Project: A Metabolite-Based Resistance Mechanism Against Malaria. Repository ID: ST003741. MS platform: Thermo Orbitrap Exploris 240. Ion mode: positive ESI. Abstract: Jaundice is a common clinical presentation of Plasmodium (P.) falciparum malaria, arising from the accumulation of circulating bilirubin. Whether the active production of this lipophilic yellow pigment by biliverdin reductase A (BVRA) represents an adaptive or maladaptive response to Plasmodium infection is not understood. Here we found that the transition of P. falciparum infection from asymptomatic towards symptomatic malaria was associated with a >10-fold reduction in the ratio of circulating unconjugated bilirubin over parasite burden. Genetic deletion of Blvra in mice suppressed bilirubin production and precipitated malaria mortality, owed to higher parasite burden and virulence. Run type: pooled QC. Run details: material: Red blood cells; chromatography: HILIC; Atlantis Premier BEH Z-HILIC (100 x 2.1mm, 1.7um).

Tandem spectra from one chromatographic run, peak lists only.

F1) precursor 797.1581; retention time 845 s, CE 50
1004.818 100
5898.358 89

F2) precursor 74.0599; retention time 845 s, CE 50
46.065 100
74.060 10

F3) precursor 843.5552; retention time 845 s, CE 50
471.974 100

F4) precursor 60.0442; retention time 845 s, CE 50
42.034 2
43.018 41
60.044 100

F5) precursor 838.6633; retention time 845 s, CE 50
836.661 100

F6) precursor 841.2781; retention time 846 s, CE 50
445.216 25
553.309 49
559.307 22
607.355 23
608.334 25
612.390 25
654.358 62
655.364 34
729.419 29
767.447 100
828.439 34

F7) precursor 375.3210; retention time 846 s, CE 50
54.586 91
56.268 76
84.263 82
95.026 77
149.339 100
235.484 89

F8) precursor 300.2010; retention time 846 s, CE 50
66.079 95
87.035 84
184.932 100
213.857 81
248.724 90
297.806 81

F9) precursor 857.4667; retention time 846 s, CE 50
521.137 100
679.495 100

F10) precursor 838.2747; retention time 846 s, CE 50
579.882 100
826.875 90

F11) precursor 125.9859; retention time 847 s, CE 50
84.959 47
94.876 34
108.044 100

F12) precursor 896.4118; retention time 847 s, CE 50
440.428 100
447.379 86

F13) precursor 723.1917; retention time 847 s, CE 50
86.097 93
98.000 65
110.071 100
121.100 58
408.844 68
624.859 64

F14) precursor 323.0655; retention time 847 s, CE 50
52.175 28
57.336 26
85.591 25
129.899 28
158.995 41
167.997 100
228.427 32
309.398 28

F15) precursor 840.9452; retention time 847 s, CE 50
449.244 37
524.250 49
592.330 38
654.361 100
737.394 39
759.911 55
767.437 75
768.423 35
772.427 44
774.119 36
813.420 51

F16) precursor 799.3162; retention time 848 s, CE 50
519.381 84
765.193 100

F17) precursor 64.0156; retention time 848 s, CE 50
41.238 78
42.836 96
43.101 90
44.068 76
45.930 98
46.188 87
46.288 97
50.598 89
53.418 84
53.534 91
53.718 92
55.029 86
57.559 100
57.989 77
58.713 82
59.300 76
59.552 84
61.109 100

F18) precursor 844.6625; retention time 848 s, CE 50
2379.820 100
5255.571 100

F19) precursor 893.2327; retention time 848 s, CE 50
486.349 100

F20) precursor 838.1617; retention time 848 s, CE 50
88.105 100
102.129 76
122.965 83
226.015 74
440.710 88

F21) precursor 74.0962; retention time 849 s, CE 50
46.065 11
74.096 100

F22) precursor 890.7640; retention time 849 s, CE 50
467.189 34
524.255 34
553.315 44
637.335 33
654.360 93
724.361 30
749.439 31
767.445 100
768.452 32
808.435 40

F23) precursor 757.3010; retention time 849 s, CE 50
775.369 95
1054.588 100

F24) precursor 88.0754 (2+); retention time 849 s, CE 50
43.018 17
43.373 8
55.021 8
70.065 53
71.049 8
72.960 8
77.816 7
78.056 8
88.076 100
93.829 8

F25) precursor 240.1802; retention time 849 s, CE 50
51.694 100
77.133 86
92.423 95
94.626 88
155.307 92

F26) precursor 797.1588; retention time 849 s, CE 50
415.246 57
467.193 81
654.360 94
737.400 61
767.451 100

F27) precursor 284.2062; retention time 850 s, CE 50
52.157 92
67.927 92
72.183 90
93.813 100
100.304 96
143.670 83

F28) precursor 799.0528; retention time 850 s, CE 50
552.154 100

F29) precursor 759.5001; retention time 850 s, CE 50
84.081 61
86.096 45
110.071 100
120.081 37
129.103 29

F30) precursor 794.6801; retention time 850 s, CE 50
99.471 99
103.820 100
122.343 91
139.509 84
150.490 93
156.461 91
396.944 91
555.626 90

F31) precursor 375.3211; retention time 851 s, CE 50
80.473 100
117.333 88
355.378 97
369.886 93

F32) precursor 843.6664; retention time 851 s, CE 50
502.108 100

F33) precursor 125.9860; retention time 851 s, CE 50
84.960 59
107.126 38
108.044 100

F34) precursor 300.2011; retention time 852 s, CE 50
56.128 92
59.234 79
69.801 82
82.535 92
89.375 88
113.768 87
114.924 100
149.689 82
175.523 92

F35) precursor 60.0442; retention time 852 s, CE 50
42.034 3
43.018 39
60.044 100

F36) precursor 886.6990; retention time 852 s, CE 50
110.071 100
170.898 79
242.307 72
471.569 65
786.845 76

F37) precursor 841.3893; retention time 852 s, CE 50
440.500 38
479.275 41
484.284 38
497.214 43
638.337 40
654.358 100
767.441 97
772.419 36

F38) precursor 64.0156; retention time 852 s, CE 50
46.548 100
50.707 98
55.804 81

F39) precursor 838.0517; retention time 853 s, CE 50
474.051 100

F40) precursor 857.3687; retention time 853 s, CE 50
435.132 72
482.498 78
525.660 75
557.500 86
562.770 73
563.062 83
571.994 73
590.874 83
684.428 91
718.631 75
729.869 88
732.232 86
814.684 79
828.068 100

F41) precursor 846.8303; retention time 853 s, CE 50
504.490 100
611.795 87

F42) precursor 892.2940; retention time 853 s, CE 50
110.071 100
120.081 27
127.117 7
129.102 36

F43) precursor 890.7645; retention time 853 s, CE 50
467.187 45
554.298 29
637.843 29
654.361 84
656.359 43
749.438 53
767.443 100
768.446 35
773.430 32
813.437 32
866.509 60

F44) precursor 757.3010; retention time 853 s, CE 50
419.915 69
582.912 66
654.358 100

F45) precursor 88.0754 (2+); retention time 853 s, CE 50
43.018 16
49.599 8
51.280 7
64.284 10
64.381 8
70.065 49
88.076 100
102.676 8
109.404 8
125.113 8
132.348 7
164.233 7

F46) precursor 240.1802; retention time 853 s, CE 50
61.336 70
90.121 80
141.211 88
157.724 72
199.471 73
228.417 100

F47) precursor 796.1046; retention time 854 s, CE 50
84.081 66
86.097 39
110.071 100
141.909 30
171.059 33
420.177 33
560.533 33

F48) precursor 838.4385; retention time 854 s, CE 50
175.520 91
256.513 92
306.504 100
308.077 87

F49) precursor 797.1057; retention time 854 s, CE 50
524.257 50
553.313 80
636.844 56
654.360 100
732.429 55
767.456 66

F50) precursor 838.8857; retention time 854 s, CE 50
96.346 80
101.523 80
123.922 97
287.039 100
380.493 86
569.513 92

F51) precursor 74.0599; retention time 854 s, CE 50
46.065 100
74.060 9

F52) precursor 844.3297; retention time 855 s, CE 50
518.269 100

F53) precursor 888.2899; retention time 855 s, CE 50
110.071 100
191.884 41
583.632 46
719.482 53

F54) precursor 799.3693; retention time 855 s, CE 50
507.785 100

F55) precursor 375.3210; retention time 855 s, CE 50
73.874 80
94.097 70
109.614 65
228.415 100

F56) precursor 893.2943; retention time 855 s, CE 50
893.436 100
1782.125 86

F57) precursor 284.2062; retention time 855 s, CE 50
56.650 90
78.709 77
115.890 100
134.331 85
170.607 92
196.604 92
207.401 92

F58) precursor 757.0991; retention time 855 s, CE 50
460.755 57
537.073 61
588.338 61
654.345 60
694.846 71
753.193 100

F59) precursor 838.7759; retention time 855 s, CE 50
130.026 95
206.935 100
283.709 91
303.304 90
566.408 91

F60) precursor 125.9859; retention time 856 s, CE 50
84.960 73
87.045 35
104.869 41
108.044 100

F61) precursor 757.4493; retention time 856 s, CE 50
401.802 64
412.230 71
412.851 67
414.337 68
420.365 69
458.126 100
464.966 68
480.610 76
492.208 70
505.456 69
524.680 79
544.618 73
563.183 81
590.065 74
601.259 84
695.401 89
754.471 95
754.870 84

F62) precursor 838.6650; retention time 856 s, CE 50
96.516 88
133.736 88
336.222 92
352.917 100
392.034 89

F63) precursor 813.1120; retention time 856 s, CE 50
90.115 33
110.071 100
120.081 30
578.159 28

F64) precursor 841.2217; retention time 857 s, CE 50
467.190 47
553.312 65
637.328 46
654.360 59
693.381 36
728.413 38
749.431 39
767.449 100
768.453 44
777.419 32
813.416 40
820.469 65
822.450 33
830.480 48
831.128 38

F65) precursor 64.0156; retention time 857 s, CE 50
40.122 74
42.052 71
43.465 74
44.654 74
45.303 74
46.181 82
46.233 85
47.103 100
47.432 75
47.583 75
52.465 88
52.698 77
53.835 77
54.348 83
56.289 80
56.938 90
59.008 58
59.553 74

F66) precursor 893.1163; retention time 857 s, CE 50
499.873 76
560.372 79
619.121 100
708.724 85

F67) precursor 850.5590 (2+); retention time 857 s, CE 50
234.271 100
246.915 90
305.882 89
552.103 97
930.213 97
1501.265 100

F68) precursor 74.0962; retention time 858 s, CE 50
46.065 11
74.096 100

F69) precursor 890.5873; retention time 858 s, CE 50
654.362 62
655.358 55
656.373 41
767.450 100
772.436 46
884.062 50

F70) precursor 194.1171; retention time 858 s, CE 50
58.065 32
59.004 9
107.049 22
135.044 100
194.118 57

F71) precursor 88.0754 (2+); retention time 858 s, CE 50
43.018 24
50.125 7
50.908 8
53.038 7
54.001 7
58.365 7
70.065 47
70.396 9
88.076 100
92.068 7
123.686 7
151.059 8
160.402 9

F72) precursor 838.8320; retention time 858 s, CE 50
167.969 87
216.250 100

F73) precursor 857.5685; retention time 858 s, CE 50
421.671 88
430.260 75
430.334 88
446.508 79
490.566 81
497.254 80
500.077 87
538.208 100
601.506 76
621.203 80
635.747 89
660.739 76
696.125 87
698.392 88
738.174 86
750.777 78
768.753 98

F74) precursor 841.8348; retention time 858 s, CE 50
654.359 83
767.455 96
768.436 80
772.418 100
772.951 77
778.422 93
838.239 95
